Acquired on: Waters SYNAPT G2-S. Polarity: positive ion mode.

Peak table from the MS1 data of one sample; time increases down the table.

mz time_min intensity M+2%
277.1051 4.66 1.0e3 -
817.6565 4.66 8.3e2 -
138.0297 4.66 7.8e2 -
385.2726 4.72 6.9e3 -
592.2619 4.72 5.3e3 -
465.2389 4.72 2.1e3 -
175.0012 4.72 1.9e3 -
271.0920 4.72 1.8e3 -
630.2182 4.72 1.4e3 -
465.3409 4.72 9.6e2 -
575.5019 4.72 8.5e2 -
458.4707 4.80 2.7e3 -
311.2362 4.80 2.4e3 -
291.0484 4.80 2.2e3 -
646.1934 4.80 1.8e3 -
285.3335 4.80 1.2e3 -
368.4241 4.80 1.2e3 -
430.3874 4.80 9.6e2 -
495.2930 4.80 8.3e2 -
305.3028 4.86 8.0e3 -
564.2670 4.86 6.5e3 -
584.2349 4.86 6.2e3 -
106.0500 4.86 5.6e3 -
568.2624 4.86 3.2e3 -
514.5326 4.86 2.8e3 -
228.1015 4.86 2.3e3 -
326.3773 4.86 2.1e3 -
354.3001 4.86 1.7e3 -
477.2340 4.86 1.3e3 -
369.3827 4.86 1.0e3 -
266.9987 4.86 8.2e2 -
402.3560 4.86 7.9e2 -
117.0553 4.94 3.5e3 -
324.3256 4.94 3.1e3 -
241.2354 4.94 2.8e3 -
212.1067 4.94 1.5e3 -
503.1052 4.94 1.3e3 -
371.2264 4.94 1.2e3 -
133.0861 4.94 1.2e3 -
476.3052 4.94 9.4e2 -
723.5100 4.94 7.8e2 -
528.2703 5.00 8.3e3 -
563.2631 5.00 6.5e3 -
640.3993 5.00 3.3e3 -
343.2945 5.00 2.2e3 -
135.0301 5.00 1.8e3 -
524.2934 5.00 1.7e3 -
115.0541 5.00 1.7e3 -
427.3885 5.00 1.5e3 -
552.3063 5.00 1.4e3 -
399.3561 5.00 8.3e2 -
391.2829 5.06 8.1e3 -
596.2970 5.06 3.7e3 -
243.9440 5.06 3.5e3 -
336.0698 5.06 3.2e3 -
574.3494 5.06 3.1e3 -
632.4028 5.06 2.6e3 -
113.0347 5.06 2.5e3 -
149.0459 5.06 2.1e3 -
285.0976 5.06 1.9e3 -
298.1139 5.06 1.9e3 -
371.3261 5.06 1.5e3 -
328.2115 5.06 1.4e3 -
327.1992 5.06 1.3e3 -
145.1013 5.06 1.3e3 -
212.2012 5.06 1.1e3 -
161.1327 5.06 1.1e3 -
139.1230 5.06 1.0e3 -
597.3394 5.06 9.0e2 -
209.1536 5.15 7.7e3 -
758.5656 5.15 6.1e3 -
315.1333 5.15 6.0e3 -
371.2561 5.15 5.5e3 -
297.1227 5.15 5.1e3 -
445.2336 5.15 4.8e3 -
627.2916 5.15 4.6e3 -
314.1490 5.15 4.4e3 -
525.3732 5.15 4.4e3 -
165.0649 5.15 4.0e3 -
310.2005 5.15 3.8e3 -
335.2363 5.15 3.8e3 -
631.3448 5.15 3.6e3 -
786.5975 5.15 3.1e3 -
760.5788 5.15 3.0e3 -
347.1835 5.15 2.8e3 -
687.3106 5.15 2.6e3 -
356.0696 5.15 2.2e3 -
406.2939 5.15 2.0e3 -
297.2171 5.15 2.0e3 -
252.1713 5.15 1.5e3 -
703.3047 5.15 1.5e3 -
206.1178 5.15 1.4e3 -
551.5008 5.15 1.4e3 -
664.4558 5.15 1.4e3 -
359.2576 5.15 1.3e3 -
294.2055 5.15 1.2e3 -
207.0325 5.15 1.2e3 -
119.0863 5.15 1.1e3 -
201.1116 5.15 1.1e3 -
175.1480 5.15 1.1e3 -
307.2004 5.15 1.0e3 -
147.1167 5.15 1.0e3 -
553.2911 5.15 9.9e2 -
399.2525 5.15 9.5e2 -
169.1002 5.15 8.1e2 -
268.2633 5.21 5.7e3 -
544.2652 5.21 4.1e3 -
558.3396 5.21 3.7e3 -
666.3819 5.21 2.8e3 -
296.2943 5.21 2.7e3 -
334.0850 5.21 2.5e3 -
420.1893 5.21 2.2e3 -
100.0759 5.21 1.5e3 -
783.5698 5.21 1.5e3 -
580.3062 5.21 1.4e3 -
682.3754 5.21 1.4e3 -
102.0549 5.21 1.2e3 -
325.2125 5.21 1.1e3 -
131.0859 5.21 1.1e3 -
201.1638 5.21 1.0e3 -
133.1013 5.21 1.0e3 -
280.1900 5.21 9.8e2 -
204.1124 5.21 9.6e2 -
105.0701 5.21 9.3e2 -
290.0963 5.21 8.7e2 -
287.2365 5.29 8.3e3 -
558.2938 5.29 7.2e3 -
363.2868 5.29 7.0e3 -
562.3241 5.29 6.3e3 -
155.0103 5.29 5.2e3 -
421.2702 5.29 5.0e3 -
441.2382 5.29 4.9e3 -
335.0738 5.29 4.8e3 -
560.3090 5.29 4.6e3 -
688.3419 5.29 4.2e3 -
330.2270 5.29 3.5e3 -
429.3205 5.29 2.5e3 -
429.0873 5.29 2.4e3 -
836.2356 5.29 2.2e3 -
343.2625 5.29 1.6e3 -
241.1947 5.29 1.0e3 -
189.1638 5.29 8.8e2 -
697.2126 5.35 7.9e3 -
677.2439 5.35 7.8e3 -
317.0626 5.35 6.9e3 -
681.2370 5.35 6.3e3 -
664.3433 5.35 6.0e3 -
619.1600 5.35 5.0e3 -
644.3757 5.35 4.5e3 -
645.1641 5.35 3.5e3 -
205.0641 5.35 2.7e3 -
393.1581 5.35 2.7e3 -
308.1851 5.35 2.4e3 -
522.2795 5.35 2.3e3 -
203.1794 5.35 1.9e3 -
283.1219 5.35 1.9e3 -
189.1343 5.35 1.6e3 -
348.3251 5.35 1.3e3 -
416.2997 5.35 1.3e3 -
245.2262 5.35 9.2e2 -
236.1653 5.35 8.2e2 -
495.2947 5.43 8.0e3 -
637.2715 5.43 7.6e3 -
381.2503 5.43 4.8e3 -
642.3588 5.43 3.9e3 -
634.2545 5.43 3.4e3 -
536.2364 5.43 3.3e3 -
318.2263 5.43 3.3e3 -
520.2623 5.43 2.4e3 -
762.2179 5.43 2.4e3 -
652.1350 5.43 2.2e3 -
618.2777 5.43 2.2e3 -
258.1700 5.43 1.3e3 -
170.1653 5.43 1.1e3 -
346.3096 5.43 1.1e3 -
306.3060 5.43 1.1e3 -
184.1811 5.43 1.1e3 -
302.0633 5.49 5.0e3 -
327.2892 5.49 3.9e3 -
551.3002 5.49 3.5e3 -
258.2790 5.49 2.8e3 -
492.2770 5.49 2.8e3 -
601.2748 5.49 2.6e3 -
619.2821 5.49 2.3e3 -
406.3778 5.49 1.9e3 -
640.3442 5.49 1.9e3 -
217.1048 5.49 1.6e3 -
486.5009 5.49 1.6e3 -
343.2960 5.49 1.4e3 -
598.3315 5.49 1.1e3 -
111.0918 5.49 1.0e3 -
125.0711 5.49 1.0e3 -
387.2538 5.49 9.4e2 -
388.3933 5.49 7.8e2 -
337.2730 5.55 6.4e3 -
721.5033 5.55 5.4e3 -
579.2900 5.55 4.3e3 -
374.2531 5.55 3.9e3 -
633.3549 5.55 3.4e3 -
635.2552 5.55 2.9e3 -
